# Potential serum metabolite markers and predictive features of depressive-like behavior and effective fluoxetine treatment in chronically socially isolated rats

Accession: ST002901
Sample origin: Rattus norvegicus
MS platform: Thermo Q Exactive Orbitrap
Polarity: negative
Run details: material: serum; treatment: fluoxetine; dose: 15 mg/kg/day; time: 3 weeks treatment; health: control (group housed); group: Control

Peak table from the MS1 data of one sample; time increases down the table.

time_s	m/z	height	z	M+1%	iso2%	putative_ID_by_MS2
8	61.988	1.9e6	-	-	-
37	61.988	1.5e6	-	-	-
51	240.979	7.1e7	1	7	-
51	265.148	1.9e7	-	-	-
51	337.205	4.9e6	-	-	-
51	309.174	4.4e6	-	-	-
51	294.182	3.8e6	-	-	-
51	381.231	2.1e6	-	-	-
51	353.200	8.9e5	-	-	-
58	230.997	1.3e8	-	-	-
58	151.041	2.0e7	-	-	-
58	161.023	1.5e7	1	7	-	C7H4F3O-
58	325.184	6.5e6	-	-	-	C18H29O3S-
58	311.169	4.8e6	-	-	-	C17H27O3S-
58	309.074	2.2e6	-	-	-
58	335.223	1.9e6	-	-	-
58	339.200	1.7e6	-	-	-
61	129.057	1.4e7	-	-	-
61	112.987	7.6e6	1	2	-
61	89.025	6.3e6	1	3	-
61	137.026	4.6e6	-	-	-
61	375.185	3.4e6	-	-	-
61	117.057	3.1e6	-	-	-
61	131.073	3.0e6	-	-	-
61	181.088	2.3e6	1	10	-
61	159.067	2.1e6	-	-	-
61	165.057	2.1e6	-	-	-
61	367.213	1.4e6	-	-	-
61	199.008	1.3e6	-	-	-
61	115.078	1.3e6	-	-	-
61	297.153	1.1e6	-	-	-
64	149.996	1.9e6	1	5	-
64	197.809	1.6e6	-	-	-
64	195.812	1.3e6	-	-	-
64	91.004	1.1e6	-	-	-
64	199.806	7.5e5	-	-	-
71	185.119	4.7e6	1	11	-
71	61.988	3.1e6	-	-	-
75	335.223	1.5e6	1	21	-
75	157.088	1.2e6	-	-	-
